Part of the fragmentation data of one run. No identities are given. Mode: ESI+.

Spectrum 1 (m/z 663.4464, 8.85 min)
- 130.0307|25
- 151.1222|25
- 254.1363|25
- 327.1226|25
- 345.1595|40
- 383.1379|37
- 439.1986|100
- 440.2048|49
- 489.4237|30
- 495.2612|80
- 496.2757|26
- 550.9287|25
- 551.3275|85
- 552.3355|48
- 607.3939|28
- 627.4131|34
- 661.4727|39
- 663.4501|40

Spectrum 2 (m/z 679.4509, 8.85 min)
- 106.0666|16
- 117.0938|17
- 123.1478|18
- 133.0714|25
- 154.0676|22
- 181.0524|19
- 253.0712|15
- 311.2960|19
- 399.1362|15
- 410.4342|17
- 456.1956|16
- 457.2079|16
- 495.2643|15
- 500.4536|16
- 618.0606|18
- 623.3714|16
- 677.4590|49
- 679.4561|100

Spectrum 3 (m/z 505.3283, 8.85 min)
- 105.0727|48
- 142.0624|100
- 157.0963|57
- 163.1532|67
- 171.0609|52
- 187.1489|85
- 207.0804|49
- 228.1645|49
- 262.2690|70
- 270.1078|61
- 286.8288|57
- 448.8455|49
- 456.2593|54
- 472.3500|49
- 502.3075|55
- 503.3094|50
- 503.4117|77
- 503.4419|55

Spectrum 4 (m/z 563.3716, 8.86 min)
- 163.1434|16
- 218.1958|18
- 334.2971|19
- 343.3128|13
- 347.2182|14
- 383.2905|21
- 410.8707|16
- 413.2747|16
- 448.1973|14
- 487.3882|16
- 515.3146|13
- 520.2285|12
- 560.3743|14
- 561.0104|12
- 561.3939|24
- 561.5007|21
- 561.8451|15
- 563.3737|100

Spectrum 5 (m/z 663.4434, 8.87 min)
- 233.1830|19
- 345.1518|17
- 383.1352|23
- 383.1853|24
- 384.1339|25
- 429.3085|16
- 429.4446|19
- 437.2338|17
- 439.2002|43
- 495.2679|83
- 496.2693|39
- 551.3289|100
- 552.3333|39
- 607.3784|25
- 609.3839|22
- 659.9671|18
- 661.4719|42
- 663.4443|21

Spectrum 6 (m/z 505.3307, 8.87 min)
- 94.0723|17
- 121.1023|21
- 143.0180|15
- 149.1326|17
- 168.1435|20
- 200.1625|16
- 221.1250|16
- 243.1218|16
- 253.2555|19
- 267.0032|19
- 274.2193|20
- 376.2508|17
- 400.4203|15
- 427.2778|16
- 461.2565|17
- 503.3554|25
- 503.4225|15
- 505.3354|100

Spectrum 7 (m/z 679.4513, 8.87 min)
- 135.0443|24
- 135.0813|36
- 135.1137|22
- 149.0882|27
- 150.1308|26
- 162.0901|23
- 162.1281|24
- 181.0479|41
- 189.0519|22
- 223.9963|24
- 253.0747|25
- 383.1425|23
- 442.2213|23
- 511.2520|23
- 624.4117|22
- 676.4607|22
- 677.4515|41
- 679.4587|100

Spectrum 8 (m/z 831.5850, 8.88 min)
- 122.1009|63
- 217.0800|60
- 219.1078|57
- 225.2193|65
- 267.0878|65
- 289.1600|72
- 310.3457|66
- 331.9540|74
- 477.4256|54
- 485.2769|60
- 516.6302|57
- 539.8535|69
- 584.4210|56
- 663.4179|59
- 672.2028|56
- 720.5053|54
- 829.5217|99
- 829.5618|100

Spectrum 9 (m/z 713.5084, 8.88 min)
- 179.0806|41
- 199.1164|42
- 254.1051|41
- 270.2032|41
- 298.3085|39
- 302.9119|45
- 319.0667|46
- 333.2498|59
- 445.3534|49
- 501.4079|40
- 538.4055|39
- 539.3038|40
- 633.4562|39
- 661.4507|48
- 670.3824|46
- 702.4025|41
- 711.9349|54
- 713.5181|100

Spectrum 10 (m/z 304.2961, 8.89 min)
- 72.0694|23
- 91.0581|56
- 124.0796|5
- 184.1152|23
- 204.0734|23
- 212.2365|100
- 213.2356|30
- 215.1814|14
- 235.1265|20
- 236.1255|27
- 247.1077|18
- 302.1854|25
- 302.2546|22
- 304.2975|48

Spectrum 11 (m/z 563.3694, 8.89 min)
- 109.0996|15
- 111.1159|19
- 115.0259|18
- 124.1173|15
- 137.1155|13
- 138.0611|15
- 161.1365|20
- 191.1791|13
- 194.1628|17
- 219.1233|14
- 265.1336|15
- 281.2015|22
- 343.2065|13
- 363.3799|15
- 404.2336|13
- 437.3511|13
- 561.3961|68
- 563.3774|100

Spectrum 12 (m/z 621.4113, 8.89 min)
- 122.0945|28
- 168.9351|26
- 170.9359|40
- 222.9623|28
- 232.9919|21
- 240.9563|100
- 242.9575|81
- 244.9560|19
- 333.1102|19
- 409.1426|40
- 411.1432|31
- 484.2743|20
- 536.7374|30
- 577.3351|51
- 578.3349|53
- 579.3417|34
- 618.3401|21
- 619.4268|28

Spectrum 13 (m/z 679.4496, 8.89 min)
- 137.0596|56
- 164.1163|55
- 206.8836|58
- 209.0849|88
- 235.0563|69
- 248.9948|50
- 253.0738|55
- 383.1626|51
- 399.1410|50
- 455.2013|70
- 464.5204|56
- 511.2469|100
- 585.3597|69
- 623.4036|67
- 676.4573|92
- 677.4395|61
- 677.4839|77
- 677.7731|56

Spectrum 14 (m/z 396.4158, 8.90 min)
- 94.1207|13
- 102.0934|20
- 103.8911|13
- 114.0907|19
- 121.0871|20
- 123.8315|14
- 128.1047|17
- 132.1093|16
- 191.1873|18
- 209.1169|17
- 222.7919|17
- 226.1196|15
- 267.1370|15
- 338.1882|18
- 340.3563|15
- 341.3671|13
- 357.2031|19
- 396.4211|100

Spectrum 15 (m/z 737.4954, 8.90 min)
- 97.0669|20
- 158.9622|15
- 194.1489|16
- 215.0675|16
- 225.1091|17
- 225.1749|17
- 480.7635|18
- 525.3582|15
- 557.3027|14
- 649.4316|14
- 683.2404|24
- 695.9830|14
- 700.4270|21
- 734.5074|13
- 734.5665|14
- 735.4827|38
- 735.9483|16
- 737.5005|100

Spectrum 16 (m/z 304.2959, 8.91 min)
- 91.0558|80
- 93.0615|17
- 120.0800|23
- 138.0981|21
- 159.1111|26
- 210.1220|23
- 212.2362|100
- 212.2661|23
- 213.2407|29
- 216.9156|14
- 230.0930|17
- 250.1355|21
- 259.1264|19
- 260.2426|26
- 262.1694|23
- 273.1193|23
- 273.3233|17
- 302.2919|33

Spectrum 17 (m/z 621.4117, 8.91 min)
- 87.9309|12
- 168.9373|16
- 222.9435|16
- 240.9588|100
- 242.9579|75
- 243.9622|15
- 244.9499|21
- 409.1468|21
- 410.1539|16
- 411.1481|26
- 568.3218|14
- 577.2579|15
- 577.3291|34
- 578.3317|15
- 579.3358|30
- 580.3361|15
- 581.3303|15
- 621.4175|85

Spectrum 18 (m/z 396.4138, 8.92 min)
- 128.1449|15
- 130.1559|15
- 161.1360|14
- 200.2074|16
- 224.1421|18
- 238.1508|13
- 244.1655|16
- 257.1406|18
- 284.2913|18
- 284.8673|14
- 323.2253|14
- 341.3645|16
- 347.8412|16
- 350.1354|16
- 351.3916|24
- 353.3419|13
- 394.2665|32
- 396.4175|100

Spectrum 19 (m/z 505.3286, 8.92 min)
- 105.0667|18
- 109.0993|17
- 125.1346|21
- 163.1407|18
- 191.0383|20
- 259.2482|21
- 273.1719|21
- 286.8022|17
- 293.9004|20
- 339.1909|20
- 346.1765|17
- 459.2748|22
- 473.4499|21
- 484.1679|21
- 502.3947|22
- 503.3267|16
- 503.3707|18
- 505.3309|100

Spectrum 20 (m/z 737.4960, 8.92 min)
- 101.0061|20
- 164.1158|21
- 167.0612|19
- 205.0948|22
- 219.0726|18
- 223.1211|24
- 235.0923|19
- 277.1469|24
- 309.0985|23
- 321.2816|17
- 365.0579|19
- 499.3194|20
- 538.3926|18
- 690.4578|18
- 712.1307|18
- 735.1527|26
- 735.9948|20
- 737.4996|100

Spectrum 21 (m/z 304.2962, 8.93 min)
- 49.8982|24
- 56.0881|22
- 63.9606|18
- 91.0539|48
- 92.0540|23
- 106.0707|21
- 121.0865|24
- 145.0862|20
- 160.1015|19
- 161.0902|21
- 172.0705|20
- 210.1273|19
- 212.2348|100
- 258.1080|22
- 261.1161|22
- 288.1748|22
- 290.1513|19
- 301.1434|20

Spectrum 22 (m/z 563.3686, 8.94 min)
- 89.0090|10
- 157.0637|8
- 241.1606|7
- 251.1527|6
- 272.2116|7
- 393.2980|7
- 418.2570|7
- 432.4263|6
- 451.4167|6
- 484.8151|8
- 487.2944|7
- 523.3638|8
- 538.6962|10
- 556.5906|7
- 561.3641|20
- 561.3995|15
- 561.5020|6
- 563.3710|100

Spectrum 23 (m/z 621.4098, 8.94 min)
- 72.9877|11
- 122.0983|11
- 168.9334|15
- 170.9381|13
- 188.9492|11
- 222.9481|13
- 240.9559|100
- 242.9585|72
- 243.9592|11
- 340.3466|15
- 409.1495|35
- 411.1413|22
- 577.3257|25
- 578.3348|15
- 579.3295|49
- 580.3340|13
- 619.4036|11
- 621.4139|75

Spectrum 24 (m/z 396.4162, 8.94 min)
- 102.0949|21
- 123.0613|15
- 130.1572|17
- 149.1296|18
- 186.1779|17
- 204.0923|20
- 208.1068|17
- 212.1372|23
- 225.0841|15
- 278.1744|17
- 283.1526|15
- 311.8438|18
- 332.2902|18
- 340.3490|16
- 342.7919|19
- 351.1558|16
- 381.1142|17
- 396.4148|100

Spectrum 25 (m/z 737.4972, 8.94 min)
- 131.0653|24
- 158.9613|33
- 326.9459|26
- 335.2829|32
- 373.9406|33
- 415.5017|32
- 451.2095|26
- 483.3087|25
- 537.3891|48
- 634.9328|27
- 645.3669|27
- 690.4667|30
- 707.3992|27
- 734.5699|26
- 735.4869|64
- 735.6116|24
- 735.8473|26
- 737.5012|100

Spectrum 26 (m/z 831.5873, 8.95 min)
- 45.9123|23
- 57.9623|23
- 145.9626|21
- 151.1269|19
- 239.0818|18
- 317.1133|19
- 322.1769|21
- 495.2142|18
- 535.3523|17
- 607.3289|19
- 610.3748|21
- 719.4567|27
- 727.4811|19
- 737.5166|21
- 741.4948|26
- 809.5598|20
- 829.5004|19
- 831.5960|100

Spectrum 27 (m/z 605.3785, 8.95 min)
- 79.9638|17
- 122.0983|15
- 132.0924|15
- 162.9345|11
- 172.1096|16
- 209.1043|12
- 363.1581|13
- 379.1700|12
- 487.3075|12
- 495.3191|13
- 537.3901|100
- 538.3948|19
- 539.3843|19
- 561.3999|14
- 564.4410|12
- 602.4554|11
- 603.3193|16
- 603.4097|30

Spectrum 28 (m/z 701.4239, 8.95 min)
- 161.0624|28
- 208.0580|25
- 211.8909|32
- 223.0523|27
- 228.1525|25
- 340.3486|28
- 368.7436|24
- 439.1906|26
- 537.3880|40
- 591.3877|57
- 629.5529|27
- 645.3640|100
- 646.3586|60
- 646.4064|45
- 694.2584|28
- 698.4769|39
- 698.9896|29
- 699.4802|47

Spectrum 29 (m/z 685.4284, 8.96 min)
- 97.0214|6
- 162.9321|7
- 173.1322|6
- 200.1029|6
- 337.4185|7
- 359.1942|6
- 417.4232|7
- 423.2052|11
- 537.3902|10
- 538.3995|6
- 554.4847|7
- 615.4011|7
- 649.9514|7
- 660.7173|6
- 671.7832|7
- 682.9566|6
- 683.4338|8
- 685.4310|100

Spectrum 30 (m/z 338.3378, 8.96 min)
- 97.0652|66
- 106.0645|51
- 111.1175|87
- 134.1111|100
- 135.1203|73
- 175.1309|69
- 198.2210|70
- 236.1367|79
- 238.1197|63
- 239.1189|52
- 244.1651|54
- 256.2715|66
- 290.1416|61
- 304.1108|63
- 308.1295|61
- 327.0145|61
- 336.1985|91
- 336.2751|52

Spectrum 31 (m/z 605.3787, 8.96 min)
- 137.0986|8
- 148.1034|9
- 149.0423|10
- 166.1643|9
- 177.1597|12
- 209.0124|10
- 252.2423|11
- 329.0837|9
- 375.2236|10
- 429.2703|11
- 469.7881|9
- 519.3105|9
- 537.3920|100
- 538.4016|27
- 539.3980|11
- 541.3793|9
- 603.4067|44
- 605.3777|18

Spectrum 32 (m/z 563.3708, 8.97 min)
- 54.0222|10
- 183.1165|7
- 209.0757|7
- 224.1089|9
- 240.1511|6
- 253.1662|9
- 273.1649|6
- 281.1769|6
- 298.6894|7
- 304.2219|8
- 327.3169|7
- 350.1720|7
- 493.2397|8
- 539.3066|6
- 560.3889|6
- 561.3929|18
- 561.4852|6
- 563.3743|100

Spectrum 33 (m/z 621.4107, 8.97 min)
- 109.1012|17
- 168.9383|61
- 170.9336|30
- 227.1973|17
- 240.7838|16
- 240.9583|100
- 241.9577|21
- 242.9568|79
- 243.9596|37
- 409.1388|46
- 411.1407|67
- 537.3961|16
- 577.3306|57
- 578.3403|30
- 579.3292|51
- 580.3330|28
- 618.4044|16
- 621.4170|99

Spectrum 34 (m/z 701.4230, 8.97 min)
- 107.0878|24
- 226.9574|28
- 242.1044|23
- 313.2056|22
- 362.9156|22
- 439.2201|25
- 479.2718|24
- 537.8654|25
- 539.3805|25
- 619.9421|22
- 645.3568|64
- 646.3658|28
- 698.4752|31
- 698.9659|42
- 698.9980|25
- 699.3604|22
- 699.4827|43
- 701.4309|100

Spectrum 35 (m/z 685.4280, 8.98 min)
- 133.0807|7
- 169.0685|6
- 172.0290|6
- 218.8104|7
- 231.1387|8
- 241.9684|6
- 391.2016|7
- 446.2101|6
- 454.4207|7
- 457.3359|7
- 458.8439|6
- 497.3331|6
- 561.3680|6
- 573.3527|6
- 621.4155|6
- 682.4289|6
- 683.4318|12
- 685.4355|100

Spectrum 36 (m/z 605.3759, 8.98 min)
- 125.1324|14
- 133.0921|15
- 207.9637|12
- 272.1103|13
- 315.1923|12
- 374.1876|15
- 415.0401|16
- 493.1607|17
- 495.2536|15
- 510.4323|13
- 512.5209|13
- 536.3900|15
- 537.3901|100
- 538.3943|59
- 538.4386|16
- 539.3951|13
- 603.3242|15
- 603.4105|23

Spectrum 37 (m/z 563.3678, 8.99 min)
- 106.9952|9
- 122.1027|10
- 148.1084|10
- 151.9750|9
- 233.2313|9
- 263.8058|10
- 277.1236|14
- 313.1849|9
- 368.7023|10
- 408.3485|10
- 410.6644|10
- 516.3400|15
- 522.4045|11
- 550.6769|11
- 560.4096|9
- 561.3318|9
- 561.4072|26
- 563.3730|100

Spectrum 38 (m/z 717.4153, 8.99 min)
- 115.0768|20
- 129.9877|17
- 191.1207|16
- 202.1100|17
- 205.9993|19
- 221.1513|21
- 222.1618|17
- 226.9547|16
- 295.1436|16
- 425.3211|18
- 441.2250|31
- 497.2750|100
- 498.2816|58
- 499.2785|32
- 500.2892|16
- 713.4501|28
- 714.4693|17
- 714.9713|16

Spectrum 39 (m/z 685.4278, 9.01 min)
- 166.0595|3
- 173.0777|3
- 176.1416|4
- 182.1272|4
- 255.1563|5
- 279.8343|4
- 323.1361|4
- 326.1736|4
- 416.7983|3
- 537.4042|8
- 577.4211|6
- 604.4071|4
- 611.2720|4
- 629.2304|4
- 656.8978|4
- 662.7926|4
- 683.4425|10
- 685.4356|100

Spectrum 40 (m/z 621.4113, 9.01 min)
- 168.9392|19
- 170.9338|17
- 224.9472|24
- 240.9587|100
- 241.9645|28
- 242.9571|91
- 243.9605|14
- 409.1420|58
- 410.1479|25
- 411.1425|49
- 537.3937|14
- 577.3356|79
- 578.3331|39
- 579.3319|64
- 580.3394|14
- 581.3409|16
- 619.4099|18
- 621.4194|56

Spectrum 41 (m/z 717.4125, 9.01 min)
- 145.1035|15
- 158.9757|15
- 194.1597|14
- 229.1612|15
- 296.3420|16
- 304.0769|17
- 322.7034|16
- 365.1723|14
- 441.2196|21
- 452.2855|15
- 477.8215|15
- 497.2793|100
- 498.2812|63
- 537.4330|16
- 612.8970|16
- 619.3887|14
- 698.1310|15
- 714.4460|16

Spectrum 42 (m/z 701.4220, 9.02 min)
- 158.9618|53
- 187.0704|43
- 197.1245|48
- 221.1664|61
- 226.9536|75
- 277.1406|47
- 480.9460|46
- 496.8368|43
- 579.2112|44
- 590.3243|43
- 617.3743|51
- 645.3799|44
- 649.6638|45
- 664.4436|45
- 698.4856|97
- 698.5320|45
- 698.9809|88
- 699.4891|100

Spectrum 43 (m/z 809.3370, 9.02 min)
- 115.0791|28
- 117.0995|29
- 129.9863|48
- 141.0870|28
- 148.1067|36
- 158.9605|50
- 226.9527|100
- 228.9564|27
- 265.9688|31
- 303.1579|27
- 316.1475|26
- 372.1465|29
- 537.3937|50
- 537.4607|39
- 539.4062|40
- 544.3486|39
- 739.4986|31
- 807.5456|53

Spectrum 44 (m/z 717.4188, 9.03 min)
- 137.0958|12
- 151.1178|17
- 160.0770|15
- 217.9345|11
- 226.9552|16
- 228.1533|13
- 293.1339|13
- 311.1743|11
- 411.9492|11
- 431.7540|12
- 441.2185|12
- 497.2801|100
- 498.2877|68
- 509.8089|13
- 527.3580|12
- 697.4381|14
- 714.1185|12
- 715.4437|13

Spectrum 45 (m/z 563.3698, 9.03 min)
- 143.0253|8
- 158.9616|8
- 177.1710|10
- 184.8869|8
- 226.9522|32
- 232.8855|8
- 281.0980|9
- 317.1609|8
- 363.1826|9
- 419.2609|9
- 422.8795|10
- 461.3898|8
- 469.3372|9
- 521.3710|11
- 560.2808|9
- 560.4033|10
- 561.3874|12
- 563.3734|100

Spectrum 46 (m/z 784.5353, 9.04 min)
- 107.0717|10
- 109.0684|9
- 122.0961|100
- 123.0972|31
- 124.0896|9
- 158.9684|10
- 226.9514|25
- 439.1593|9
- 447.8919|9
- 497.2559|11
- 564.7038|13
- 567.4030|10
- 607.4054|10
- 609.7140|13
- 649.0663|10
- 713.9607|9
- 741.3663|11
- 782.5124|17

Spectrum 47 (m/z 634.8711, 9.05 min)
- 99.8594|18
- 108.0832|18
- 110.8402|18
- 122.1080|21
- 158.9604|51
- 159.9637|18
- 226.9507|100
- 280.2310|17
- 359.8788|18
- 539.3965|17
- 567.3293|17
- 567.8724|18
- 583.3725|17
- 620.6981|17
- 632.4307|34
- 632.6059|21
- 632.7761|17
- 632.9313|18

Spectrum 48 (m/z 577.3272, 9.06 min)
- 105.0038|14
- 129.9895|12
- 152.9265|11
- 161.9105|12
- 168.9359|53
- 184.8802|11
- 222.9508|21
- 224.9439|18
- 240.9560|100
- 241.9555|20
- 242.9534|42
- 306.9161|17
- 330.7444|11
- 409.1514|60
- 429.3133|11
- 478.2661|11
- 570.3938|13
- 575.4218|14

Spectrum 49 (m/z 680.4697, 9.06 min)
- 226.9475|14
- 327.0815|29
- 383.1399|51
- 439.2038|66
- 440.2002|14
- 495.2663|100
- 496.2675|28
- 497.2694|14
- 551.3303|53
- 552.3346|34
- 553.3440|19
- 607.3881|51
- 608.4026|12
- 609.3868|21
- 663.4423|12
- 664.4571|19
- 677.4391|16
- 680.4618|29

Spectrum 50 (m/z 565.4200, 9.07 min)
- 90.9730|11
- 158.9650|51
- 185.8802|15
- 226.0507|12
- 226.9493|42
- 252.0474|12
- 274.1373|13
- 296.3184|13
- 298.2161|14
- 355.0920|14
- 358.1817|11
- 364.1656|12
- 458.3593|11
- 516.3279|13
- 561.3083|15
- 563.3783|100
- 563.4370|17
- 565.4280|37

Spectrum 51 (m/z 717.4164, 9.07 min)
- 158.9690|18
- 180.1292|18
- 203.0681|16
- 214.7553|16
- 226.9521|16
- 335.9007|17
- 362.9512|16
- 390.2467|21
- 427.8798|17
- 441.2144|20
- 493.6971|16
- 497.2791|100
- 498.2803|46
- 498.2862|35
- 499.3028|18
- 685.4636|17
- 714.3919|17
- 715.4268|20

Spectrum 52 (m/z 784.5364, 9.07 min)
- 83.0783|6
- 92.8890|7
- 106.0680|6
- 119.9487|7
- 122.0967|100
- 123.0982|24
- 124.0898|6
- 226.9523|13
- 237.8750|7
- 439.1510|6
- 439.2119|6
- 551.3293|8
- 577.4506|6
- 607.3807|9
- 679.5048|6
- 685.4298|8
- 737.4801|6
- 783.0267|7

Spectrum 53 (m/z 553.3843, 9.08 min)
- 89.8733|2
- 122.0943|2
- 226.9521|2
- 253.9656|2
- 263.1936|6
- 264.1964|3
- 293.2153|2
- 298.3425|2
- 312.1741|6
- 313.1802|100
- 314.1831|25
- 315.1818|7
- 408.4659|2
- 492.3221|2
- 550.6197|5
- 551.3652|2
- 551.6202|2
- 553.3893|14

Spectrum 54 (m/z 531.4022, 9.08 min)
- 105.0006|100
- 106.0033|13
- 115.0207|12
- 119.0186|13
- 140.1454|12
- 143.0160|20
- 162.0496|11
- 177.0253|12
- 226.9461|12
- 231.9356|11
- 253.1891|10
- 288.8082|10
- 363.9564|12
- 471.8106|11
- 488.3423|12
- 493.3536|11
- 494.3513|14
- 528.3132|14

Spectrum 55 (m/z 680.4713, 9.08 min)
- 327.0788|37
- 363.1747|7
- 383.1392|40
- 384.1412|19
- 439.2041|67
- 440.2045|27
- 495.2633|100
- 496.2650|43
- 497.2715|10
- 551.3269|86
- 552.3317|36
- 553.3511|7
- 607.3885|52
- 608.3935|27
- 609.3910|9
- 663.4469|13
- 664.4541|8
- 680.4663|8

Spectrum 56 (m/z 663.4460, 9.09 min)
- 226.9509|12
- 294.1738|8
- 307.1076|10
- 327.0765|16
- 383.1404|46
- 385.1555|9
- 439.1979|38
- 440.2060|24
- 495.2630|100
- 496.2633|46
- 530.3234|8
- 543.3416|9
- 544.4184|9
- 551.3275|44
- 552.3275|18
- 607.3999|17
- 660.3458|8
- 661.4434|10

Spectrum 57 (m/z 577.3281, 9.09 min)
- 140.9760|18
- 149.1277|18
- 168.9394|30
- 186.9588|21
- 188.9590|18
- 195.0343|26
- 201.0252|18
- 240.9597|100
- 242.9570|85
- 320.8505|21
- 371.1409|21
- 400.9424|21
- 409.1348|21
- 409.1741|25
- 522.4509|19
- 540.3763|22
- 575.4274|27
- 577.3306|26

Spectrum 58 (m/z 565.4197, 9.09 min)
- 158.0561|18
- 158.9639|65
- 226.9485|39
- 250.1453|17
- 254.9752|19
- 288.2335|18
- 307.1075|16
- 401.1776|16
- 495.0595|17
- 523.3904|29
- 524.4272|18
- 531.3552|23
- 562.3832|16
- 563.2988|18
- 563.3738|100
- 563.4579|17
- 563.8368|18
- 565.4246|59

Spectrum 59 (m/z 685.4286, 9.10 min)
- 384.1384|1
- 440.2110|1
- 496.2706|1
- 497.2742|1
- 552.3276|1
- 553.3305|1
- 554.3260|1
- 609.4026|1
- 610.3965|1
- 685.4341|100

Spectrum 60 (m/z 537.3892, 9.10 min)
- 104.9986|5
- 106.9974|6
- 141.0232|8
- 200.9744|6
- 287.1936|5
- 291.1875|5
- 297.2095|8
- 325.8072|5
- 327.9554|6
- 332.0338|5
- 391.1747|5
- 405.8152|6
- 492.2690|5
- 493.3471|6
- 495.3607|5
- 534.2955|5
- 534.3461|7
- 537.3942|100

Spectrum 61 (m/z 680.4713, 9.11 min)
- 251.0447|7
- 327.0781|15
- 363.1690|6
- 383.1392|42
- 384.1429|12
- 439.2010|53
- 440.2068|19
- 441.2059|10
- 495.2648|100
- 496.2670|33
- 497.2738|12
- 551.3275|71
- 552.3308|26
- 553.3400|6
- 607.3914|36
- 608.3958|30
- 663.4592|10
- 664.4572|7

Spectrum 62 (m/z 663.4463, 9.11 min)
- 162.1611|9
- 184.8866|11
- 259.2485|9
- 327.0750|24
- 328.0796|9
- 383.1396|37
- 385.1461|13
- 439.1998|77
- 440.2054|26
- 441.2075|10
- 495.2617|100
- 496.2697|43
- 497.2756|9
- 551.3295|63
- 552.3258|22
- 553.3267|11
- 607.3761|18
- 609.3910|10

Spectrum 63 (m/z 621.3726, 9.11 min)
- 94.0654|18
- 135.9386|13
- 226.9461|14
- 240.9602|35
- 241.9674|19
- 242.9555|20
- 263.1956|13
- 313.0037|14
- 313.1818|100
- 314.1803|17
- 409.1447|22
- 411.1715|18
- 553.3876|16
- 554.4077|20
- 577.3387|27
- 578.3207|13
- 579.3277|19
- 619.4087|15

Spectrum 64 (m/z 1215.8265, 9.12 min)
- 218.9226|2
- 225.1984|2
- 226.9527|4
- 263.1982|2
- 263.2504|2
- 312.1681|2
- 313.1808|60
- 314.1801|11
- 315.1815|4
- 551.3505|2
- 551.7720|2
- 553.1279|2
- 553.3893|100
- 554.3937|28
- 555.3932|15
- 556.4013|5
- 685.4322|6
- 686.4335|4

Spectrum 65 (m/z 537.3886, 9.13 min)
- 108.0004|16
- 129.9892|15
- 144.0291|19
- 149.9090|14
- 158.9658|32
- 174.0874|14
- 269.1770|14
- 271.1562|13
- 286.9779|15
- 312.7946|18
- 325.3620|15
- 421.9914|15
- 429.1809|15
- 499.3602|15
- 518.3420|15
- 520.1244|15
- 535.3976|19
- 537.3958|100

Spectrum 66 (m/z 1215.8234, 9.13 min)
- 144.1509|1
- 263.1974|5
- 312.1693|2
- 313.1808|47
- 314.1819|10
- 315.1768|4
- 467.1790|2
- 553.1763|2
- 553.3882|100
- 554.0881|2
- 554.2955|2
- 554.3937|42
- 555.3870|10
- 556.3929|3
- 685.4344|3
- 686.4327|5
- 687.4277|1
- 702.4042|1

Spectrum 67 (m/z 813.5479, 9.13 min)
- 145.1515|36
- 147.0925|35
- 148.0869|29
- 150.1306|57
- 151.1267|30
- 197.9723|28
- 213.1539|26
- 226.9468|28
- 264.1070|26
- 361.1861|29
- 438.7795|26
- 439.2090|36
- 454.0737|29
- 467.2994|27
- 598.4136|35
- 635.3767|30
- 812.0452|29
- 813.5529|100

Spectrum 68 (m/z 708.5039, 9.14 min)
- 182.0897|14
- 225.1507|15
- 296.8632|14
- 299.0482|14
- 327.0744|24
- 372.1007|14
- 383.1403|21
- 408.1844|14
- 439.2031|45
- 440.2149|21
- 495.2642|65
- 496.2622|16
- 551.3326|100
- 552.3340|25
- 607.3928|60
- 608.3841|25
- 663.4600|26
- 695.4573|16

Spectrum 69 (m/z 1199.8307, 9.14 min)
- 119.0783|3
- 226.9505|6
- 265.9781|3
- 291.2012|3
- 304.7265|3
- 333.1447|3
- 463.2509|3
- 491.5321|3
- 536.4648|4
- 537.3918|100
- 538.3933|35
- 539.3963|11
- 540.4102|4
- 570.3647|3
- 685.4318|42
- 686.4398|25
- 687.4293|8
- 1197.7511|3

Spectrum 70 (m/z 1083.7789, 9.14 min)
- 253.9530|7
- 281.9393|7
- 313.1794|72
- 314.1810|13
- 315.1772|9
- 345.9105|7
- 419.2753|10
- 421.2216|10
- 430.9202|7
- 458.7553|7
- 470.8039|8
- 537.3854|16
- 537.4333|9
- 553.3875|100
- 554.3935|31
- 555.3881|15
- 566.4650|8
- 567.4309|7

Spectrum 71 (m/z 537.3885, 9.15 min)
- 107.9652|12
- 131.0179|12
- 145.1036|18
- 172.8710|16
- 209.0159|13
- 209.1224|12
- 247.7994|13
- 282.2870|13
- 369.2038|14
- 391.2654|12
- 401.1777|12
- 406.7621|13
- 408.8804|16
- 434.7447|12
- 475.7227|13
- 487.5379|12
- 513.2567|12
- 537.3943|100

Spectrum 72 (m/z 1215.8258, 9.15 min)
- 58.9379|2
- 226.9517|7
- 252.1672|2
- 263.1981|5
- 313.0728|2
- 313.1808|60
- 314.1854|10
- 315.1810|3
- 359.0181|2
- 471.2921|2
- 553.3867|100
- 554.3890|44
- 554.5989|2
- 555.3972|5
- 556.3736|5
- 685.4344|7
- 686.4371|5
- 694.8171|2

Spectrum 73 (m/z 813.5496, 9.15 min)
- 129.9879|24
- 148.1121|22
- 150.1295|94
- 151.1370|20
- 152.0734|21
- 185.8882|19
- 203.1785|19
- 226.9501|19
- 261.0785|19
- 306.9044|19
- 317.1748|21
- 370.2295|20
- 374.8778|19
- 461.2739|20
- 479.4285|20
- 505.3379|25
- 629.9249|24
- 813.5607|100

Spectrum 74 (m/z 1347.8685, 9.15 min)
- 496.2545|2
- 552.3304|3
- 553.3978|1
- 579.4990|1
- 607.3903|3
- 663.4534|2
- 664.4470|2
- 683.5779|1
- 685.1512|2
- 685.3322|1
- 685.3503|2
- 685.4337|100
- 686.4385|55
- 687.2888|1
- 687.4348|13
- 688.4402|5
- 689.4533|2
- 703.4481|2

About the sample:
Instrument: maXis
Dose: 10 µM
Run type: standard
Extract: methanol
Title: NIH Pharmacologically Active Library
